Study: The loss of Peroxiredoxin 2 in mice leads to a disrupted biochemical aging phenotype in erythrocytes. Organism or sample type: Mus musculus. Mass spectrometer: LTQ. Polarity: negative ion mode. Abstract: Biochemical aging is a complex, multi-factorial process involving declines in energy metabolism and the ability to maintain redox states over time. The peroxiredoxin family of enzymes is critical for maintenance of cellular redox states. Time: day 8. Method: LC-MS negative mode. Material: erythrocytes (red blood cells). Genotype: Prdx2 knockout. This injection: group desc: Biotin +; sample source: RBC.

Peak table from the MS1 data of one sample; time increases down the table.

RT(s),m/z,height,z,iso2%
276,462.5,1.7e3,-,-
276,692.2,1.7e3,-,-
276,336.2,1.6e3,-,-
276,415.8,1.6e3,-,-
276,359.6,1.5e3,-,-
276,431.4,1.4e3,-,-
276,529.7,1.3e3,-,-
276,321.3,1.7e3,-,-
276,341.3,1.7e3,-,-
276,463.7,1.6e3,-,-
276,816.2,1.4e3,-,-
276,434.9,1.4e3,-,-
276,518.5,1.3e3,-,-
276,383.2,1.3e3,-,-
276,426.7,1.3e3,-,-
277,144.3,6.2e3,-,-
277,262.2,3.2e3,-,-
277,522.6,2.4e3,-,-
277,433.5,2.0e3,-,-
277,625.7,1.8e3,-,-
277,368.6,1.7e3,-,-
277,452.5,1.7e3,-,-
277,302.3,1.6e3,-,-
277,502.9,1.4e3,-,-
277,308.9,2.4e3,-,-
277,326.4,2.1e3,-,-
277,374.7,1.8e3,-,-
277,344.2,1.7e3,-,-
277,466.5,1.6e3,-,-
277,430.4,1.6e3,-,-
277,713.2,1.5e3,-,-
277,414.0,1.5e3,-,-
277,487.5,1.5e3,-,-
277,683.3,1.4e3,-,-
278,440.7,2.7e3,-,-
278,355.4,1.6e3,-,-
278,369.9,1.5e3,-,-
278,859.0,4.6e3,1,-
278,328.3,3.6e3,-,-
278,258.7,3.2e3,-,-
278,502.0,2.1e3,-,-
278,558.7,1.7e3,-,-
279,329.5,5.0e3,-,-
279,417.1,2.1e3,-,-
279,454.3,2.0e3,-,-
279,379.0,1.9e3,-,-
279,340.5,1.9e3,-,-
279,701.1,1.8e3,-,-
279,304.2,1.7e3,-,-
279,498.6,1.4e3,-,-
279,376.8,6.4e3,1,-
279,398.8,4.4e3,-,-
279,315.1,3.1e3,-,-
279,566.3,2.5e3,-,-
279,339.4,2.3e3,-,-
279,673.5,2.3e3,-,-
279,421.2,1.7e3,-,-
279,345.8,1.6e3,-,-
279,568.1,1.5e3,-,-
279,623.5,1.3e3,-,-
279,447.0,1.3e3,-,-
279,481.5,1.3e3,-,-
279,386.8,3.3e3,-,-
279,586.0,2.8e3,-,-
279,371.8,2.3e3,-,-
279,510.2,2.0e3,-,-
279,586.9,1.9e3,-,-
279,412.7,1.7e3,-,-
279,469.1,1.6e3,-,-
279,672.4,1.6e3,-,-
279,234.1,1.6e3,-,-
279,390.8,1.4e3,-,-
279,520.0,1.4e3,1,-
279,522.3,1.4e3,-,-
280,266.4,8.0e3,-,-
280,492.7,2.2e3,-,-
280,456.1,2.2e3,-,-
280,572.9,1.8e3,1,-
280,384.6,1.8e3,-,-
280,843.9,1.6e3,-,-
280,830.5,1.6e3,1,-
280,404.9,1.5e3,-,-
280,540.4,1.5e3,-,-
280,722.1,1.4e3,-,-
280,732.9,1.3e3,-,-
280,429.7,1.3e3,-,-
280,414.6,2.3e3,-,-
280,454.7,2.1e3,-,-
280,482.4,2.0e3,-,-
280,562.2,1.7e3,-,-
280,392.2,1.7e3,-,-
280,366.4,1.6e3,-,-
280,480.8,1.3e3,-,-
280,735.4,1.3e3,-,-
280,338.0,1.3e3,-,-
281,289.0,1.5e4,1,-
281,300.3,2.8e3,-,-
281,460.7,2.6e3,-,-
281,238.5,2.4e3,-,-
281,464.9,2.4e3,-,-
281,502.4,2.2e3,-,-
281,350.1,2.1e3,-,-
281,612.8,2.0e3,-,-
281,603.1,2.0e3,-,-
281,286.2,1.9e3,-,-
281,448.4,1.9e3,-,-
281,302.7,1.8e3,-,-
281,461.7,1.8e3,-,-
281,327.6,1.6e3,-,-
281,512.4,1.5e3,-,-
281,656.2,1.4e3,-,-
281,473.7,1.3e3,-,-
281,445.0,1.3e3,-,-
281,542.1,2.5e3,-,-
281,287.9,2.4e3,-,-
281,535.8,2.3e3,-,-
281,431.8,1.8e3,-,-
281,394.9,1.7e3,-,-
281,664.4,1.6e3,-,-
281,488.2,1.6e3,-,-
281,695.3,1.4e3,-,-
281,680.4,1.4e3,-,-
281,386.2,1.3e3,-,-
281,663.6,1.3e3,-,-
282,333.8,4.4e3,-,-
282,264.4,3.1e3,-,-
282,309.2,2.7e3,-,-
282,324.7,2.4e3,-,-
282,419.5,2.2e3,-,-
282,477.6,2.0e3,-,-
282,538.9,1.7e3,-,-
282,493.6,1.7e3,-,-
282,389.1,1.6e3,-,-
282,407.8,1.6e3,-,-
282,526.7,1.5e3,-,-
282,458.2,1.4e3,-,-
282,664.9,1.3e3,-,-
282,524.1,9.4e3,1,-
282,330.9,4.7e3,-,-
282,313.5,2.4e3,-,-
282,525.8,1.7e3,-,-
282,378.5,1.7e3,-,-
282,686.2,1.6e3,-,-
282,393.5,1.4e3,-,-
282,443.1,1.4e3,-,-
282,692.5,1.3e3,-,-
282,575.4,1.3e3,-,-
283,325.2,3.0e3,-,-
283,331.6,2.7e3,-,-
283,250.2,2.6e3,-,-
283,546.3,2.3e3,-,-
283,252.2,2.0e3,-,-
283,484.2,1.7e3,-,-
283,666.1,1.5e3,-,-
283,480.1,1.3e3,-,-
283,655.2,1.3e3,-,-
283,228.3,8.4e3,-,-
283,433.1,3.5e3,-,-
283,363.3,2.9e3,-,-
283,429.9,2.3e3,-,-
283,484.6,2.2e3,-,-
283,465.9,2.2e3,-,-
283,373.9,2.1e3,-,-
283,593.2,2.1e3,-,-
283,563.5,1.8e3,-,-
283,349.9,1.5e3,-,-
283,479.1,1.5e3,-,-
283,424.6,1.4e3,-,-
283,449.1,1.3e3,-,-
283,550.6,1.3e3,-,-
283,375.0,5.4e3,-,-
283,376.4,3.4e3,-,-
283,268.5,2.8e3,-,-
283,308.7,2.3e3,-,-
283,856.5,2.2e3,-,-
283,576.6,1.9e3,-,-
283,381.3,1.9e3,-,-
283,747.3,1.7e3,-,-
283,505.7,1.6e3,-,-
283,628.3,1.6e3,-,-
283,764.3,1.5e3,-,-
283,415.5,1.4e3,-,-
283,670.2,1.4e3,-,-
284,426.9,2.4e3,-,-
284,456.5,2.0e3,-,-
284,438.1,1.9e3,-,-
284,430.6,1.6e3,-,-
284,625.9,1.6e3,-,-
284,538.2,1.6e3,-,-
284,387.7,1.6e3,-,-
284,488.7,1.5e3,-,-
284,409.4,1.4e3,-,-
284,502.7,2.4e3,-,-
284,367.6,2.2e3,-,-
284,495.8,1.9e3,-,-
284,323.2,1.8e3,-,-
284,454.1,1.8e3,-,-
284,591.3,1.8e3,-,-
284,543.5,1.7e3,-,-
285,407.5,2.0e3,-,-
